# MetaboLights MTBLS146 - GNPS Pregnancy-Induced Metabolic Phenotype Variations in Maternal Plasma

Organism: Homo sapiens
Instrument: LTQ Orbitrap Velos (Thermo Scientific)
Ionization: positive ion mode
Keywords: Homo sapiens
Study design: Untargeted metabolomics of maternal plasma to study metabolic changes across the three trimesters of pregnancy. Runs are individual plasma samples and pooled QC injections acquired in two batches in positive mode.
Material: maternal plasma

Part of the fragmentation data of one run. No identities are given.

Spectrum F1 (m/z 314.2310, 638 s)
-----
- (135.164 15)
- (136.159 7)
- (144.156 4)
- (153.170 25)
- (154.137 9)
- (255.237 100)
- (256.237 64)
- (287.267 11)
- (297.257 15)
- (314.233 3)
-----

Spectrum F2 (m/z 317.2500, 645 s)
-----
- (95.128 2)
- (144.139 3)
- (155.156 21)
- (156.149 6)
- (257.261 100)
- (258.234 39)
- (271.118 5)
- (299.104 3)
-----

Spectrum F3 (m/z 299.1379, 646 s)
-----
- (226.142 10)
- (239.180 16)
- (240.185 19)
- (254.181 15)
- (255.193 14)
- (257.201 14)
- (271.204 100)
- (281.211 9)
- (282.172 15)
- (284.182 27)
-----

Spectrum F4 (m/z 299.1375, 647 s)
-----
- (226.197 13)
- (239.192 18)
- (240.206 20)
- (254.224 14)
- (255.250 16)
- (257.228 16)
- (271.258 100)
- (281.231 7)
- (282.197 15)
- (284.222 27)
-----

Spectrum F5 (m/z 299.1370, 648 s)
-----
- (226.171 13)
- (239.175 19)
- (240.163 21)
- (254.197 15)
- (255.212 16)
- (257.194 16)
- (271.211 100)
- (272.176 12)
- (282.205 16)
- (284.173 27)
-----

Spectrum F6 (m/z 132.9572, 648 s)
-----
- (87.093 9)
- (88.118 7)
- (89.031 100)
- (89.999 3)
- (101.055 68)
- (105.117 99)
- (115.092 3)
- (119.120 2)
-----

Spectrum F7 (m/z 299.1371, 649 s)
-----
- (226.137 11)
- (239.182 19)
- (240.170 21)
- (254.185 15)
- (255.202 17)
- (257.176 17)
- (271.207 100)
- (272.184 14)
- (282.171 17)
- (284.192 26)
-----

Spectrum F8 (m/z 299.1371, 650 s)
-----
- (226.107 13)
- (239.147 20)
- (240.157 21)
- (254.173 15)
- (255.183 16)
- (257.158 18)
- (271.177 100)
- (272.168 14)
- (282.162 14)
- (284.161 26)
-----

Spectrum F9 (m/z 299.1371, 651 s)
-----
- (226.137 13)
- (239.179 18)
- (240.192 22)
- (254.201 14)
- (255.226 18)
- (257.187 16)
- (271.224 100)
- (272.216 11)
- (282.190 16)
- (284.166 25)
-----

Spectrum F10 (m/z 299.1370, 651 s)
-----
- (226.168 14)
- (239.192 17)
- (240.211 22)
- (254.215 17)
- (255.265 19)
- (257.221 17)
- (271.247 100)
- (272.241 15)
- (282.219 16)
- (284.207 30)
-----

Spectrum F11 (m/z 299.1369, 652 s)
-----
- (226.211 12)
- (239.217 18)
- (240.221 23)
- (254.210 16)
- (255.214 16)
- (257.216 18)
- (271.225 100)
- (272.238 14)
- (282.207 19)
- (284.231 27)
-----

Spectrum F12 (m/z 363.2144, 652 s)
-----
- (121.096 12)
- (249.196 9)
- (267.242 28)
- (269.255 15)
- (281.225 16)
- (291.259 17)
- (297.254 22)
- (309.270 61)
- (327.281 100)
- (345.284 56)
-----

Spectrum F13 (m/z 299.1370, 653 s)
-----
- (226.144 12)
- (239.139 15)
- (240.133 21)
- (254.164 14)
- (255.197 16)
- (257.180 15)
- (271.183 100)
- (272.182 12)
- (282.177 16)
- (284.154 26)
-----

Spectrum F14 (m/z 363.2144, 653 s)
-----
- (121.114 11)
- (267.254 28)
- (269.276 16)
- (279.259 9)
- (281.280 17)
- (291.283 16)
- (297.278 24)
- (309.277 58)
- (327.318 100)
- (345.299 57)
-----

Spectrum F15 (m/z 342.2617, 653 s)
-----
- (99.120 1)
- (121.106 3)
- (157.027 4)
- (163.166 27)
- (181.160 32)
- (199.122 3)
- (227.175 1)
- (283.247 100)
- (285.350 2)
- (324.276 1)
-----

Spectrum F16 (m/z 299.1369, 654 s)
-----
- (226.142 11)
- (239.163 19)
- (240.182 21)
- (254.182 12)
- (255.240 16)
- (257.217 18)
- (271.232 100)
- (272.227 15)
- (282.192 16)
- (284.199 26)
-----

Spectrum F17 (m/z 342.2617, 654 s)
-----
- (107.147 2)
- (121.092 4)
- (144.069 3)
- (157.059 5)
- (163.178 31)
- (181.157 36)
- (199.176 4)
- (283.257 100)
- (285.333 3)
- (324.327 2)
-----

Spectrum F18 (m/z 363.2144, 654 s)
-----
- (121.060 10)
- (249.185 10)
- (267.238 29)
- (269.231 15)
- (281.222 15)
- (291.255 17)
- (297.242 22)
- (309.260 59)
- (327.267 100)
- (345.266 65)
-----

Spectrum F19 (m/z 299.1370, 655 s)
-----
- (226.147 12)
- (239.197 18)
- (240.187 22)
- (254.209 15)
- (255.238 18)
- (257.211 17)
- (271.216 100)
- (272.238 14)
- (282.198 17)
- (284.191 28)
-----

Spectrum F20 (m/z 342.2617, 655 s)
-----
- (99.051 1)
- (144.172 2)
- (157.104 5)
- (163.193 23)
- (181.169 30)
- (199.175 4)
- (283.271 100)
- (284.187 1)
- (324.301 2)
- (325.390 2)
-----

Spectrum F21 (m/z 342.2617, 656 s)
-----
- (107.119 1)
- (121.162 3)
- (144.136 3)
- (157.082 4)
- (163.172 23)
- (181.168 28)
- (199.127 2)
- (283.226 100)
- (310.308 1)
- (324.334 2)
-----

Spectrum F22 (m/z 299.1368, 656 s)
-----
- (226.160 12)
- (239.175 19)
- (240.181 22)
- (254.199 16)
- (255.203 16)
- (257.200 16)
- (271.225 100)
- (272.206 12)
- (282.203 17)
- (284.208 26)
-----

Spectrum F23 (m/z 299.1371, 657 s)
-----
- (226.177 11)
- (239.216 16)
- (240.201 21)
- (254.203 14)
- (255.232 16)
- (257.209 18)
- (271.232 100)
- (272.209 13)
- (282.193 15)
- (284.216 24)
-----

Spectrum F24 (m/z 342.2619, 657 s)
-----
- (121.108 3)
- (123.138 2)
- (144.157 3)
- (157.122 3)
- (163.172 21)
- (181.175 28)
- (199.168 3)
- (283.243 100)
- (285.324 2)
- (324.299 2)
-----

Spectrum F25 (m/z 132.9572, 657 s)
-----
- (73.105 1)
- (87.097 8)
- (88.092 7)
- (88.969 73)
- (90.029 2)
- (101.018 52)
- (105.098 100)
- (106.084 2)
-----

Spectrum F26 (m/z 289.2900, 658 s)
-----
- (88.084 26)
- (89.095 4)
- (106.096 100)
- (107.077 13)
- (270.334 17)
- (271.328 13)
-----

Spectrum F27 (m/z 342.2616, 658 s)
-----
- (99.072 1)
- (144.089 3)
- (157.079 4)
- (163.169 20)
- (181.119 27)
- (199.210 2)
- (282.190 1)
- (283.264 100)
- (324.316 3)
-----

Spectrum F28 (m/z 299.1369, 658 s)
-----
- (226.131 12)
- (239.155 18)
- (240.133 23)
- (254.181 14)
- (255.182 16)
- (257.159 16)
- (271.189 100)
- (272.174 13)
- (282.176 18)
- (284.187 25)
-----

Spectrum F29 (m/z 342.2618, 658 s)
-----
- (111.123 2)
- (121.126 2)
- (144.109 3)
- (157.035 3)
- (163.146 23)
- (181.131 27)
- (199.120 3)
- (283.257 100)
- (285.349 3)
- (324.301 2)
-----

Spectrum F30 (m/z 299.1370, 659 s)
-----
- (226.131 15)
- (239.143 18)
- (240.158 22)
- (254.160 13)
- (255.189 18)
- (257.179 18)
- (271.196 100)
- (272.184 13)
- (282.180 17)
- (284.173 28)
-----

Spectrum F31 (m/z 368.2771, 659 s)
-----
- (119.110 7)
- (123.140 12)
- (133.147 16)
- (147.129 13)
- (157.060 11)
- (161.127 6)
- (163.188 7)
- (189.164 100)
- (207.206 35)
- (309.337 14)
-----

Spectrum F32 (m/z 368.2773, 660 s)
-----
- (109.139 6)
- (119.105 7)
- (123.138 12)
- (133.102 15)
- (147.167 12)
- (157.028 11)
- (163.203 8)
- (189.152 100)
- (207.184 40)
- (309.321 17)
-----

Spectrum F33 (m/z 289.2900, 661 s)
-----
- (85.118 2)
- (88.095 43)
- (89.059 6)
- (102.104 19)
- (103.108 2)
- (106.122 100)
- (107.087 14)
- (271.327 79)
-----

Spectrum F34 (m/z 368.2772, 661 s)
-----
- (119.104 9)
- (121.093 4)
- (123.142 13)
- (133.107 16)
- (157.073 12)
- (161.198 6)
- (165.167 6)
- (189.143 100)
- (207.149 42)
- (309.284 14)
-----

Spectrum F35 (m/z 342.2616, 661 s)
-----
- (107.088 2)
- (121.109 3)
- (144.114 3)
- (157.061 3)
- (163.169 22)
- (181.140 28)
- (283.239 100)
- (285.357 3)
- (324.285 2)
- (342.265 2)
-----

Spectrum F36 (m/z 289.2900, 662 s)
-----
- (88.106 23)
- (89.085 3)
- (102.101 13)
- (106.089 55)
- (107.092 7)
- (245.282 3)
- (270.335 100)
- (271.318 47)
-----

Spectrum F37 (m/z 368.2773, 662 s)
-----
- (109.121 7)
- (123.112 10)
- (133.112 18)
- (147.136 13)
- (157.029 11)
- (161.125 8)
- (163.141 7)
- (189.132 100)
- (207.173 36)
- (309.253 19)
-----

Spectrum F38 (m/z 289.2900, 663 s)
-----
- (88.095 25)
- (89.077 4)
- (102.096 12)
- (106.099 62)
- (107.121 9)
- (244.288 7)
- (270.335 100)
- (271.321 63)
-----

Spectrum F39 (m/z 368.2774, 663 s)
-----
- (119.097 8)
- (123.124 9)
- (133.107 16)
- (147.119 10)
- (157.046 9)
- (161.110 7)
- (163.175 7)
- (189.130 100)
- (207.171 35)
- (309.299 14)
-----

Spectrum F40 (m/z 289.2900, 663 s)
-----
- (88.108 41)
- (89.107 3)
- (106.108 100)
- (107.121 9)
- (226.267 3)
- (227.220 1)
-----

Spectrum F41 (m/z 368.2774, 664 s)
-----
- (119.107 7)
- (123.114 11)
- (133.113 15)
- (147.100 12)
- (157.051 13)
- (163.155 7)
- (165.121 6)
- (189.130 100)
- (207.144 38)
- (309.259 18)
-----

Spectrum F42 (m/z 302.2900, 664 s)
-----
- (104.112 10)
- (131.127 5)
- (132.126 27)
- (158.180 4)
- (173.166 6)
- (183.185 10)
- (201.196 43)
- (202.182 17)
- (284.283 5)
- (285.292 100)
-----

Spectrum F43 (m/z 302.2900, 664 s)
-----
- (103.126 6)
- (104.107 14)
- (131.125 10)
- (132.113 39)
- (183.163 10)
- (201.150 51)
- (202.159 23)
- (207.189 6)
- (246.273 8)
- (285.290 100)
-----

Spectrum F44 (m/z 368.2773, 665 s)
-----
- (109.097 6)
- (119.076 7)
- (123.112 14)
- (133.108 15)
- (147.109 11)
- (157.047 11)
- (163.162 9)
- (189.110 100)
- (207.166 40)
- (309.317 18)
-----

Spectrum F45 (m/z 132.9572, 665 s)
-----
- (86.106 4)
- (87.049 9)
- (88.107 8)
- (88.980 88)
- (89.975 4)
- (91.123 9)
- (101.017 70)
- (105.089 100)
- (106.134 3)
- (119.114 3)
-----

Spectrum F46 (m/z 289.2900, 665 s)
-----
- (89.120 100)
- (118.147 11)
- (189.180 8)
- (201.165 7)
- (229.207 2)
- (243.300 11)
- (257.103 8)
- (260.316 5)
- (261.286 6)
- (266.816 4)
-----

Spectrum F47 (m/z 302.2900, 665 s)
-----
- (103.107 7)
- (104.076 18)
- (131.144 11)
- (132.106 46)
- (173.136 8)
- (183.165 13)
- (201.151 57)
- (202.143 26)
- (246.254 9)
- (285.245 100)
-----

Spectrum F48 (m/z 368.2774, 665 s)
-----
- (119.143 8)
- (123.127 10)
- (133.118 17)
- (147.130 12)
- (157.050 10)
- (163.163 7)
- (165.141 6)
- (189.114 100)
- (207.120 43)
- (309.292 19)
-----

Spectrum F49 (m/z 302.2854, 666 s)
-----
- (104.106 20)
- (131.122 14)
- (132.132 55)
- (158.129 7)
- (173.140 8)
- (183.155 13)
- (201.182 64)
- (202.145 28)
- (246.233 10)
- (285.239 100)
-----

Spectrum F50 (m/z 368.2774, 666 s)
-----
- (119.120 7)
- (123.155 12)
- (133.149 19)
- (147.170 11)
- (157.060 13)
- (161.173 7)
- (163.180 8)
- (189.191 100)
- (207.181 39)
- (309.327 19)
-----

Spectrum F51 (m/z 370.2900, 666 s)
-----
- (121.109 6)
- (135.127 9)
- (157.034 8)
- (190.183 6)
- (191.159 37)
- (209.183 41)
- (227.172 6)
- (241.161 7)
- (255.182 8)
- (311.304 100)
-----

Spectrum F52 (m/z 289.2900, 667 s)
-----
- (88.115 100)
- (102.136 50)
- (104.138 1)
- (107.122 15)
- (244.308 35)
-----

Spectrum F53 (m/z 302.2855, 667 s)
-----
- (104.084 23)
- (131.116 13)
- (132.083 59)
- (158.157 8)
- (173.153 10)
- (183.185 16)
- (201.147 70)
- (202.135 33)
- (246.257 13)
- (285.240 100)
-----

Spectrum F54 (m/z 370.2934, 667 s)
-----
- (135.138 8)
- (149.183 4)
- (157.085 6)
- (190.191 5)
- (191.198 35)
- (209.236 39)
- (227.288 7)
- (241.282 6)
- (255.239 6)
- (311.331 100)
-----

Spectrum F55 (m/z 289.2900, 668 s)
-----
- (88.101 42)
- (89.125 6)
- (106.118 100)
- (107.132 13)
- (226.268 3)
-----

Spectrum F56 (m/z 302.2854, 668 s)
-----
- (104.122 22)
- (131.159 15)
- (132.159 66)
- (158.187 9)
- (173.182 9)
- (183.195 18)
- (201.186 74)
- (202.147 29)
- (246.273 13)
- (285.297 100)
-----

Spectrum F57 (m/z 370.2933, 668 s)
-----
- (121.127 6)
- (135.109 8)
- (157.052 8)
- (191.172 36)
- (209.205 40)
- (227.147 6)
- (241.193 6)
- (255.245 7)
- (310.683 5)
- (311.332 100)
-----

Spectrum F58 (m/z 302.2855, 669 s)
-----
- (103.113 10)
- (104.091 23)
- (131.115 16)
- (132.092 66)
- (173.087 11)
- (183.130 18)
- (201.149 79)
- (202.129 34)
- (246.270 15)
- (285.271 100)
-----

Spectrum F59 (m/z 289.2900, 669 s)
-----
- (89.102 4)
- (102.136 20)
- (106.140 100)
- (107.147 10)
-----

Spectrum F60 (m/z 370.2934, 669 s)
-----
- (121.123 6)
- (135.116 8)
- (157.021 7)
- (190.157 4)
- (191.156 36)
- (209.169 40)
- (227.107 7)
- (241.175 7)
- (255.216 8)
- (311.284 100)
-----

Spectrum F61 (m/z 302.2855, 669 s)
-----
- (103.115 11)
- (104.101 26)
- (131.143 18)
- (132.104 77)
- (173.144 12)
- (183.183 23)
- (201.181 97)
- (202.188 39)
- (246.303 15)
- (285.294 100)
-----

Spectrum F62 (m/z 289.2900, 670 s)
-----
- (102.139 100)
- (103.131 4)
- (107.133 34)
- (227.279 2)
- (257.160 2)
- (272.291 1)
-----

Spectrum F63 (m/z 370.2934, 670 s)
-----
- (121.158 7)
- (135.140 9)
- (157.062 7)
- (190.162 5)
- (191.153 34)
- (209.199 40)
- (227.220 6)
- (241.176 7)
- (255.215 8)
- (311.338 100)
-----

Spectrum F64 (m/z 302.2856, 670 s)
-----
- (104.096 29)
- (131.096 19)
- (132.098 83)
- (158.157 11)
- (173.117 12)
- (183.146 18)
- (201.137 92)
- (202.140 43)
- (246.282 17)
- (285.246 100)
-----

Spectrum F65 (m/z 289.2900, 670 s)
-----
- (170.163 45)
- (202.217 51)
- (215.268 73)
- (229.247 81)
- (233.112 58)
- (246.278 79)
- (257.188 100)
- (258.134 44)
- (260.053 35)
- (274.250 93)
-----

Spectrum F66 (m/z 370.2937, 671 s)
-----
- (121.138 6)
- (135.130 7)
- (157.061 7)
- (190.141 5)
- (191.170 35)
- (209.179 40)
- (227.133 6)
- (241.159 6)
- (255.246 7)
- (311.310 100)
-----

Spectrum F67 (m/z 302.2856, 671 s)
-----
- (104.107 28)
- (131.134 21)
- (132.105 84)
- (158.176 11)
- (173.163 14)
- (183.142 24)
- (201.168 100)
- (202.168 49)
- (246.277 16)
- (285.281 90)
-----

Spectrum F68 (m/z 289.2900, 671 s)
-----
- (106.136 100)
- (107.131 10)
- (272.011 2)
-----

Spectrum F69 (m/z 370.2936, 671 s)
-----
- (121.156 6)
- (157.100 7)
- (190.185 6)
- (191.179 36)
- (209.228 40)
- (227.182 7)
- (241.206 7)
- (255.251 6)
- (269.258 4)
- (311.324 100)
-----

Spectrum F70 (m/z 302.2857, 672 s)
-----
- (104.110 29)
- (131.131 19)
- (132.112 86)
- (158.136 11)
- (173.148 12)
- (183.156 20)
- (201.146 100)
- (202.143 40)
- (246.281 17)
- (285.248 87)
-----

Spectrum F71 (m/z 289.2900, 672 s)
-----
- (86.122 17)
- (107.129 94)
- (189.240 5)
- (214.120 6)
- (226.280 100)
- (242.280 6)
- (246.273 6)
- (257.214 10)
- (259.106 9)
- (261.186 6)
-----

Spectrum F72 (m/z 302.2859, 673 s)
-----
- (103.115 12)
- (104.094 31)
- (131.121 21)
- (132.109 93)
- (158.160 13)
- (183.169 23)
- (201.152 100)
- (202.153 45)
- (246.290 17)
- (285.253 75)
-----

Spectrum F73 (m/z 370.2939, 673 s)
-----
- (121.161 7)
- (135.143 8)
- (157.067 8)
- (190.193 5)
- (191.175 36)
- (209.219 39)
- (227.202 7)
- (241.152 6)
- (255.246 8)
- (311.304 100)
-----

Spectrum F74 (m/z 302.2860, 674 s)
-----
- (103.106 14)
- (104.104 33)
- (131.126 22)
- (132.129 91)
- (173.149 13)
- (183.152 23)
- (201.161 100)
- (202.138 43)
- (246.277 19)
- (285.246 72)
-----

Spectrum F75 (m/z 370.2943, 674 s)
-----
- (121.128 5)
- (135.177 9)
- (157.099 7)
- (190.181 4)
- (191.186 34)
- (209.209 40)
- (227.222 7)
- (241.217 6)
- (255.228 7)
- (311.348 100)
-----

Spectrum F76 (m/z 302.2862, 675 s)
-----
- (103.113 12)
- (104.107 30)
- (131.128 21)
- (132.115 91)
- (158.151 12)
- (183.136 23)
- (201.159 100)
- (202.149 41)
- (246.290 17)
- (285.240 59)
-----

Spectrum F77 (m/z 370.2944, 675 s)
-----
- (121.128 6)
- (135.116 8)
- (157.067 7)
- (190.197 4)
- (191.176 36)
- (209.195 41)
- (227.140 6)
- (241.192 8)
- (255.176 7)
- (311.290 100)
-----

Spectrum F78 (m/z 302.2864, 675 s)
-----
- (103.101 13)
- (104.109 32)
- (131.138 22)
- (132.120 91)
- (173.156 15)
- (183.160 22)
- (201.148 100)
- (202.153 43)
- (246.282 17)
- (285.260 57)
-----

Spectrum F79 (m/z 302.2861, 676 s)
-----
- (103.108 13)
- (104.121 34)
- (131.140 23)
- (132.119 95)
- (158.141 14)
- (183.179 24)
- (201.161 100)
- (202.162 44)
- (246.291 14)
- (285.253 49)
-----

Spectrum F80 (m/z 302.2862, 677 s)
-----
- (104.111 34)
- (131.143 25)
- (132.147 97)
- (158.151 15)
- (173.159 12)
- (183.174 20)
- (201.187 100)
- (202.150 41)
- (246.278 15)
- (285.300 37)
-----

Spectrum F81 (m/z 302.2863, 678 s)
-----
- (103.110 14)
- (104.113 35)
- (131.120 24)
- (132.098 100)
- (158.165 15)
- (183.163 22)
- (201.168 96)
- (202.169 40)
- (246.273 15)
- (285.285 27)
-----

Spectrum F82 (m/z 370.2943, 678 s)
-----
- (121.135 6)
- (135.114 9)
- (157.064 6)
- (191.183 36)
- (209.176 39)
- (223.014 4)
- (227.178 7)
- (241.139 5)
- (255.213 7)
- (311.303 100)
-----

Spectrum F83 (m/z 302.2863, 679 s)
-----
- (103.091 14)
- (104.115 33)
- (131.117 26)
- (132.115 100)
- (158.152 15)
- (183.156 21)
- (201.151 88)
- (202.165 36)
- (246.268 14)
- (285.266 17)
-----

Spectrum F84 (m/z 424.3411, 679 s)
-----
- (147.124 28)
- (161.147 34)
- (165.146 27)
- (175.184 36)
- (179.193 29)
- (189.160 31)
- (245.266 100)
- (263.310 67)
- (283.261 24)
- (365.364 25)
-----

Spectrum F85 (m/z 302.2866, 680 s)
-----
- (103.107 15)
- (104.096 37)
- (131.105 27)
- (132.108 100)
- (158.161 16)
- (183.164 19)
- (201.166 76)
- (202.152 36)
- (246.282 12)
- (285.345 13)
-----

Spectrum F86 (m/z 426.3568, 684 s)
-----
- (157.053 15)
- (241.181 21)
- (247.246 40)
- (255.177 30)
- (265.314 61)
- (269.230 31)
- (283.236 41)
- (297.279 34)
- (311.303 31)
- (367.341 100)
-----

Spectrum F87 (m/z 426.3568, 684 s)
-----
- (157.089 17)
- (227.210 15)
- (241.196 20)
- (255.253 30)
- (265.334 61)
- (269.271 33)
- (283.284 44)
- (297.330 37)
- (311.317 30)
- (367.398 100)
-----

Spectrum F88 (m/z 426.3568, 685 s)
-----
- (149.183 12)
- (157.085 15)
- (227.178 12)
- (241.238 18)
- (255.209 30)
- (269.283 35)
- (283.296 39)
- (297.300 36)
- (311.331 33)
- (367.401 100)
-----

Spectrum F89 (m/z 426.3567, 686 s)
-----
- (157.049 15)
- (163.166 10)
- (177.195 11)
- (241.175 18)
- (255.224 29)
- (269.261 32)
- (283.268 41)
- (297.291 33)
- (311.299 27)
- (367.378 100)
-----

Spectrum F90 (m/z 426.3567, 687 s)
-----
- (157.076 14)
- (241.218 18)
- (255.226 27)
- (265.323 60)
- (269.249 32)
- (283.286 41)
- (297.318 38)
- (311.332 31)
- (325.384 13)
- (367.397 100)
-----

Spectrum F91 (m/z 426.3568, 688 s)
-----
- (157.088 14)
- (227.201 12)
- (241.226 17)
- (255.253 27)
- (269.289 30)
- (283.289 39)
- (297.353 33)
- (311.378 30)
- (325.357 10)
- (367.399 100)
-----

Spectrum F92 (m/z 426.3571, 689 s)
-----
- (157.106 16)
- (195.215 10)
- (227.180 11)
- (241.221 19)
- (255.231 26)
- (269.249 34)
- (283.282 42)
- (297.298 35)
- (311.365 29)
- (367.379 100)
-----

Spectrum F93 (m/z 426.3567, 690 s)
-----
- (157.050 15)
- (241.204 18)
- (247.290 37)
- (255.251 25)
- (265.335 60)
- (269.249 32)
- (283.304 39)
- (297.294 34)
- (311.342 28)
- (367.408 100)
-----

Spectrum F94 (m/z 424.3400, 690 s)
-----
- (147.149 25)
- (161.193 30)
- (165.170 24)
- (175.175 31)
- (179.189 26)
- (189.198 36)
- (245.299 100)
- (263.332 77)
- (269.274 28)
- (365.406 61)
-----

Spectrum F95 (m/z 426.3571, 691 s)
-----
- (157.083 14)
- (241.195 19)
- (247.288 37)
- (255.224 26)
- (265.329 58)
- (269.239 33)
- (283.223 43)
- (297.276 33)
- (311.336 29)
- (367.377 100)
-----

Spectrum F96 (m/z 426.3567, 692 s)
-----
- (157.088 32)
- (227.191 29)
- (241.240 41)
- (247.312 82)
- (255.231 62)
- (269.263 71)
- (283.305 100)
- (297.333 75)
- (311.319 64)
- (325.357 27)
-----

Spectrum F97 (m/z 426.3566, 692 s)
-----
- (157.164 15)
- (241.160 17)
- (247.286 35)
- (255.184 26)
- (265.313 61)
- (269.214 33)
- (283.253 41)
- (297.264 35)
- (311.268 26)
- (367.344 100)
-----

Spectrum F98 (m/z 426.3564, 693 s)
-----
- (157.039 12)
- (241.153 17)
- (247.288 29)
- (255.210 24)
- (265.295 54)
- (269.225 31)
- (283.261 38)
- (297.245 31)
- (311.300 31)
- (367.327 100)
-----

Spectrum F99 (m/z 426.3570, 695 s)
-----
- (157.080 12)
- (227.207 11)
- (241.215 15)
- (255.269 26)
- (269.245 34)
- (283.297 41)
- (297.318 31)
- (311.306 27)
- (325.369 11)
- (367.405 100)
-----

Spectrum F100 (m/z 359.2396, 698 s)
-----
- (185.076 23)
- (285.258 7)
- (295.238 6)
- (299.073 100)
- (303.325 15)
- (313.199 19)
- (315.304 21)
- (327.211 62)
- (331.330 6)
- (341.351 64)
-----
